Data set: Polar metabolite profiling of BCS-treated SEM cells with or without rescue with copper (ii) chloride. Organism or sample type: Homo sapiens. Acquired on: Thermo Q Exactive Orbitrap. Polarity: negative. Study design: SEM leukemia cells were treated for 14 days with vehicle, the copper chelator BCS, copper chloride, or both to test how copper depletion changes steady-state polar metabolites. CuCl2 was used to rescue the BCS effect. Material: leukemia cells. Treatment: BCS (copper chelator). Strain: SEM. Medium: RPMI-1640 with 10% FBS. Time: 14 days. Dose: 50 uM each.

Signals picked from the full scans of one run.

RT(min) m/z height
6.56 303.045 1.7e5
6.56 112.985 1.6e5
6.59 270.102 3.4e5
6.59 183.012 2.0e5
6.59 85.029 1.6e5
6.61 781.955 3.3e5
6.61 350.004 3.1e5
6.61 166.015 2.4e5
6.61 509.015 2.3e5
6.61 426.992 2.2e5
6.61 165.020 2.1e5
6.61 363.172 1.8e5
6.61 250.145 1.4e5
6.61 100.985 1.3e5
6.61 198.041 1.2e5
6.61 158.998 1.2e5
6.63 394.749 2.6e5
6.63 394.764 3.8e5
6.63 199.991 2.1e5
6.63 362.814 1.7e5
6.63 154.015 1.6e5
6.63 338.973 9.8e4
6.65 460.900 5.0e5
6.66 593.978 5.6e5
6.66 369.003 5.0e5
6.66 205.035 2.8e5
6.66 172.958 1.8e5
6.66 213.041 1.7e5
6.66 284.268 1.7e5
6.66 625.066 1.4e5
6.66 118.005 1.3e5
6.68 121.029 1.6e6
6.68 425.989 1.1e6
6.68 458.903 1.1e6
6.68 137.036 2.1e5
6.68 363.180 2.0e5
6.68 275.136 2.0e5
6.68 367.991 1.6e5
6.68 218.028 1.4e5
6.68 213.186 1.0e5
6.68 152.035 9.7e4
6.71 87.045 5.4e5
6.71 151.981 3.0e5
6.71 744.989 2.4e5
6.71 124.023 1.6e5
6.71 201.041 1.4e5
6.71 231.051 1.0e5
6.71 135.045 9.9e4
6.73 135.971 2.8e5
6.73 715.015 2.3e5
6.73 159.015 2.3e5
6.73 116.035 1.9e5
6.73 297.883 1.4e5
6.73 461.904 1.3e5
6.73 366.970 1.2e5
6.73 243.051 1.0e5
6.75 539.010 5.2e5
6.76 248.973 3.3e5
6.76 161.036 2.1e5
6.76 185.112 1.6e5
6.76 432.922 1.1e5
6.78 171.139 7.5e5
6.78 129.056 4.4e5
6.78 568.984 2.4e5
6.78 275.131 1.9e5
6.78 127.004 1.9e5
6.78 154.963 1.6e5
6.78 171.066 1.5e5
6.78 436.046 1.3e5
6.78 544.943 1.2e5
6.80 395.180 5.3e5
6.80 394.897 4.9e5
6.80 273.977 2.5e5
6.80 391.179 1.5e5
6.81 154.981 4.2e5
6.81 165.020 1.8e5
6.81 229.959 1.6e5
6.81 183.012 1.6e5
6.81 135.945 1.6e5
6.81 177.092 1.5e5
6.81 292.965 1.4e5
6.81 236.105 1.3e5
6.81 239.060 1.1e5
6.81 119.035 1.0e5
6.83 363.012 4.8e5
6.83 122.001 3.5e5
6.83 274.892 2.8e5
6.83 137.105 2.4e5
6.83 199.018 2.4e5
6.83 271.035 2.2e5
6.83 218.028 2.1e5
6.83 257.974 1.3e5
6.83 343.072 1.2e5
6.86 143.108 1.3e6
6.86 188.026 2.4e5
6.86 219.016 2.3e5
6.86 320.007 2.1e5
6.86 124.023 1.7e5
6.86 131.035 1.6e5
6.86 157.051 1.1e5
